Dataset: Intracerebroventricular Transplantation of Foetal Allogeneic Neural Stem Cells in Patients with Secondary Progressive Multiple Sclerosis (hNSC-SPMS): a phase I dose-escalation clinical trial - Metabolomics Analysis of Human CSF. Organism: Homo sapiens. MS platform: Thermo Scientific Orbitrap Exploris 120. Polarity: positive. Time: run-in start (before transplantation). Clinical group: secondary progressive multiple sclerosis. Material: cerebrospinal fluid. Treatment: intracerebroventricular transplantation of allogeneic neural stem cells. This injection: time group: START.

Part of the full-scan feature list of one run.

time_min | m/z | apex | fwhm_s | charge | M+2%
2.19 | 483.2489 | 1.5e5 | 1 | - | -
2.19 | 473.2650 | 1.1e5 | 1 | - | -
2.19 | 573.1683 | 1.1e5 | 1 | - | -
2.19 | 641.1560 | 8.6e4 | 1 | - | -
2.20 | 357.0669 | 5.5e5 | 1 | - | -
2.20 | 266.1387 | 3.4e5 | 1 | - | -
2.20 | 243.5220 | 2.2e5 | 1 | - | -
2.20 | 391.0914 | 2.2e5 | 1 | - | -
2.20 | 223.0088 | 1.7e5 | 1 | - | -
2.20 | 151.1118 | 1.4e5 | 2 | - | -
2.20 | 435.0553 | 1.4e5 | 1 | - | -
2.20 | 211.1693 | 1.1e5 | 1 | - | -
2.20 | 88.0758 | 1.1e5 | 5 | - | -
2.20 | 445.0109 | 1.0e5 | 1 | - | -
2.20 | 627.8665 | 1.0e5 | 1 | 2 | -
2.20 | 554.2726 | 1.0e5 | 1 | - | -
2.20 | 481.0608 | 9.3e4 | 2 | - | -
2.20 | 299.0617 | 9.3e4 | 2 | - | -
2.20 | 67.0416 | 7.0e4 | 2 | - | -
2.20 | 135.0793 | 5.4e4 | 1 | - | -
2.20 | 271.1880 | 7.7e5 | 1 | - | -
2.20 | 776.2329 | 4.8e5 | 7 | 1 | 46
2.20 | 121.9663 | 4.8e5 | 8 | - | -
2.20 | 123.9645 | 3.1e5 | 8 | - | -
2.20 | 140.0819 | 2.6e5 | 2 | - | -
2.20 | 174.1277 | 1.7e5 | 9 | - | -
2.20 | 87.0918 | 1.6e5 | 1 | - | -
2.20 | 704.1935 | 1.6e5 | 3 | 1 | -
2.20 | 99.0138 | 1.5e5 | 1 | - | -
2.20 | 227.2006 | 1.1e5 | 1 | - | -
2.20 | 128.1183 | 1.1e5 | 2 | - | -
2.20 | 101.0711 | 1.0e5 | 1 | - | -
2.20 | 710.1488 | 9.7e4 | 2 | - | -
2.20 | 669.1564 | 9.6e4 | 2 | - | -
2.20 | 126.1027 | 8.8e4 | 1 | - | -
2.20 | 75.0998 | 8.7e4 | 2 | - | -
2.20 | 277.1773 | 8.3e4 | 2 | - | -
2.20 | 97.0762 | 7.3e4 | 2 | - | -
2.20 | 283.0304 | 6.3e4 | 2 | - | -
2.20 | 343.2665 | 6.0e4 | 5 | - | -
2.20 | 255.1955 | 5.6e4 | 1 | - | -
2.20 | 330.3369 | 5.6e4 | 1 | - | -
2.20 | 125.0710 | 5.3e4 | 2 | - | -
2.20 | 822.6371 | 4.7e4 | 4 | - | -
2.20 | 74.0601 | 4.5e4 | 2 | - | -
2.20 | 96.0684 | 4.3e4 | 2 | - | -
2.20 | 85.0761 | 6.2e5 | 1 | - | -
2.20 | 83.0605 | 5.7e5 | 1 | - | -
2.20 | 103.9555 | 2.4e5 | 8 | - | -
2.20 | 796.0770 | 2.0e5 | 8 | - | -
2.20 | 123.0793 | 1.6e5 | 2 | - | -
2.20 | 179.0927 | 1.4e5 | 2 | - | -
2.20 | 110.0715 | 1.4e5 | 1 | - | -
2.20 | 163.0978 | 1.1e5 | 2 | - | -
2.20 | 95.0605 | 7.9e4 | 2 | - | -
2.20 | 427.2666 | 7.1e4 | 2 | - | -
2.20 | 383.2590 | 4.8e4 | 2 | - | -
2.20 | 199.1693 | 4.7e4 | 3 | - | -
2.21 | 167.1250 | 4.4e5 | 1 | - | -
2.21 | 172.1696 | 3.2e5 | 1 | - | -
2.21 | 423.1991 | 2.7e5 | 1 | - | -
2.21 | 171.1379 | 2.6e5 | 1 | - | -
2.21 | 784.5825 | 1.2e5 | 3 | - | -
2.21 | 822.0927 | 4.6e4 | 2 | - | -
2.21 | 185.1356 | 6.9e5 | 1 | - | -
2.22 | 298.3469 | 6.2e5 | 2 | 1 | -
2.22 | 413.2875 | 4.2e5 | 1 | 1 | -
2.22 | 373.2949 | 7.4e4 | 2 | - | -
2.22 | 114.0735 | 5.5e5 | 1 | - | -
2.22 | 201.1849 | 7.3e4 | 2 | - | -
2.22 | 189.0917 | 6.3e4 | 1 | - | -
2.22 | 797.0823 | 6.1e4 | 2 | - | -
2.22 | 251.1643 | 4.8e4 | 1 | - | -
2.23 | 188.0921 | 7.1e5 | 1 | - | -
2.23 | 179.1066 | 2.5e5 | 1 | - | -
2.23 | 167.0554 | 2.2e5 | 2 | - | -
2.23 | 149.0448 | 1.7e5 | 1 | - | -
2.23 | 190.0714 | 1.2e5 | 2 | - | -
2.23 | 111.5218 | 7.7e4 | 2 | - | -
2.23 | 172.9563 | 5.3e4 | 5 | - | -
2.23 | 799.1001 | 4.3e4 | 4 | - | -
2.23 | 137.1326 | 2.5e5 | 1 | - | -
2.23 | 305.1724 | 1.4e5 | 1 | - | -
2.24 | 155.9930 | 4.4e4 | 5 | - | -
2.24 | 329.2687 | 1.3e5 | 1 | - | -
2.24 | 411.2718 | 8.5e4 | 3 | - | -
2.24 | 169.1699 | 5.2e4 | 1 | - | -
2.24 | 323.1466 | 5.2e4 | 2 | - | -
2.24 | 503.0871 | 4.8e4 | 3 | - | -
2.25 | 212.2009 | 3.5e5 | 1 | - | -
2.25 | 369.2612 | 2.2e5 | 1 | 1 | -
2.25 | 423.1991 | 1.5e5 | 1 | - | -
2.25 | 353.2299 | 1.3e5 | 4 | 1 | -
2.25 | 99.0139 | 1.2e5 | 2 | - | -
2.25 | 791.2490 | 4.8e4 | 5 | - | -
2.25 | 810.0908 | 4.5e4 | 4 | - | -
2.25 | 505.0870 | 1.4e5 | 4 | 1 | 26
2.25 | 90.0085 | 9.4e4 | 4 | - | -
2.26 | 194.1176 | 2.1e5 | 1 | - | -
2.26 | 111.5221 | 8.0e4 | 6 | - | -
2.26 | 243.0838 | 7.0e4 | 1 | - | -
2.26 | 269.1747 | 6.6e5 | 1 | - | -
2.26 | 286.2013 | 4.8e5 | 1 | - | -
2.26 | 257.1148 | 2.4e5 | 1 | - | -
2.26 | 291.1567 | 2.3e5 | 1 | - | -
2.26 | 235.1329 | 1.9e5 | 1 | - | -
2.26 | 253.1798 | 6.3e4 | 1 | - | -
2.27 | 299.0618 | 6.8e5 | 1 | - | -
2.27 | 135.0030 | 3.6e5 | 1 | - | -
2.27 | 834.5992 | 3.6e5 | 1 | 1 | -
2.27 | 281.0510 | 3.6e5 | 1 | - | -
2.27 | 876.5708 | 3.3e5 | 2 | - | -
2.27 | 159.9692 | 2.7e5 | 2 | - | -
2.27 | 322.0777 | 2.2e5 | 1 | - | -
2.27 | 369.0124 | 2.0e5 | 1 | - | -
2.27 | 766.5728 | 1.6e5 | 1 | 1 | -
2.27 | 818.6043 | 1.4e5 | 1 | 1 | -
2.27 | 833.6514 | 1.3e5 | 4 | - | -
2.27 | 390.9943 | 1.1e5 | 1 | - | -
2.27 | 264.0902 | 1.1e5 | 1 | - | -
2.27 | 300.0608 | 1.1e5 | 1 | - | -
2.27 | 792.5883 | 1.1e5 | 1 | - | -
2.27 | 410.0156 | 9.3e4 | 1 | - | -
2.27 | 768.5890 | 9.1e4 | 1 | 1 | -
2.27 | 756.5521 | 8.9e4 | 1 | 1 | -
2.27 | 300.0783 | 8.8e4 | 1 | - | -
2.27 | 807.6355 | 8.6e4 | 1 | - | -
2.27 | 207.0320 | 8.0e4 | 1 | - | -
2.27 | 410.0389 | 7.4e4 | 1 | - | -
2.27 | 181.9882 | 6.5e4 | 2 | - | -
2.27 | 417.2824 | 6.3e4 | 1 | - | -
2.27 | 780.5516 | 6.2e4 | 2 | - | -
2.27 | 200.0004 | 5.6e4 | 2 | - | -
2.27 | 858.5984 | 5.5e4 | 2 | - | -
2.27 | 139.9633 | 5.3e4 | 2 | - | -
2.27 | 852.5614 | 5.1e4 | 2 | - | -
2.27 | 779.6043 | 5.1e4 | 2 | - | -
2.27 | 878.5799 | 5.0e4 | 5 | - | -
2.27 | 564.7989 | 4.7e4 | 1 | - | -
2.27 | 816.5882 | 4.4e4 | 3 | 1 | -
2.27 | 236.1104 | 2.8e5 | 1 | - | -
2.27 | 338.0741 | 2.0e5 | 2 | - | -
2.27 | 332.1197 | 1.5e5 | 1 | - | -
2.27 | 339.0719 | 1.4e5 | 2 | - | -
2.27 | 329.2299 | 1.3e5 | 2 | - | -
2.27 | 315.0930 | 1.3e5 | 1 | - | -
2.27 | 373.2562 | 7.1e4 | 1 | - | -
2.28 | 367.2456 | 3.7e5 | 4 | 1 | -
2.28 | 179.1542 | 1.9e5 | 1 | - | -
2.28 | 252.1202 | 9.2e4 | 1 | - | -
2.28 | 307.1880 | 8.2e4 | 3 | - | -
2.28 | 857.1863 | 6.1e4 | 3 | 1 | 64
2.28 | 777.2336 | 1.6e5 | 4 | - | -
2.28 | 433.0474 | 1.4e5 | 1 | 1 | -
2.28 | 415.0367 | 1.1e5 | 2 | - | -
2.28 | 327.2531 | 9.8e4 | 4 | 1 | -
2.28 | 402.3579 | 6.1e4 | 3 | - | -
2.28 | 397.3326 | 4.4e4 | 7 | - | -
2.29 | 113.0711 | 4.8e5 | 1 | - | -
2.29 | 83.0605 | 3.6e5 | 1 | - | -
2.29 | 124.0871 | 3.5e5 | 1 | - | -
2.29 | 361.2326 | 2.1e5 | 1 | - | -
2.29 | 299.2581 | 1.9e5 | 1 | - | -
2.29 | 281.2475 | 1.2e5 | 1 | - | -
2.29 | 912.1978 | 1.1e5 | 7 | 1 | 64
2.29 | 790.2483 | 9.0e4 | 5 | 1 | 48
2.29 | 277.1774 | 8.9e4 | 2 | - | -
2.29 | 237.1849 | 7.3e4 | 1 | - | -
2.29 | 852.2302 | 6.1e4 | 1 | 1 | -
2.29 | 264.0353 | 4.1e5 | 1 | - | -
2.29 | 391.0912 | 4.0e5 | 1 | - | -
2.29 | 850.5549 | 3.6e5 | 2 | - | -
2.29 | 284.5486 | 1.7e5 | 1 | - | -
2.29 | 481.0607 | 9.2e4 | 1 | - | -
2.29 | 435.0549 | 6.6e4 | 1 | - | -
2.29 | 918.5422 | 6.6e4 | 4 | - | -
2.29 | 558.1348 | 3.9e5 | 1 | - | -
2.29 | 195.1016 | 2.2e5 | 1 | - | -
2.29 | 199.1692 | 1.6e5 | 1 | - | -
2.29 | 523.0977 | 1.4e5 | 1 | 1 | -
2.29 | 111.1170 | 6.9e4 | 2 | - | -
2.30 | 209.1536 | 5.7e5 | 1 | - | -
2.30 | 299.0617 | 3.0e5 | 1 | - | -
2.30 | 182.0092 | 2.5e5 | 1 | - | -
2.30 | 373.0805 | 5.6e4 | 3 | - | -
2.30 | 406.3380 | 4.5e4 | 6 | - | -
2.30 | 225.0429 | 1.6e5 | 1 | - | -
2.30 | 205.0171 | 1.3e5 | 6 | - | -
2.30 | 99.0138 | 9.3e4 | 1 | - | -
2.30 | 491.0857 | 8.6e4 | 1 | - | -
2.30 | 322.0777 | 7.9e4 | 2 | - | -
2.30 | 365.1935 | 4.6e4 | 2 | - | -
2.31 | 315.0931 | 4.0e5 | 1 | - | -
2.31 | 355.0700 | 1.7e5 | 3 | 1 | -
2.31 | 509.0739 | 1.6e5 | 1 | 1 | -
2.31 | 797.2022 | 4.3e4 | 7 | - | -
2.32 | 291.1956 | 3.1e5 | 1 | - | -
2.32 | 473.0399 | 2.5e5 | 1 | 1 | 19
2.32 | 276.1594 | 2.1e5 | 1 | - | -
2.32 | 451.0580 | 1.7e5 | 1 | - | -
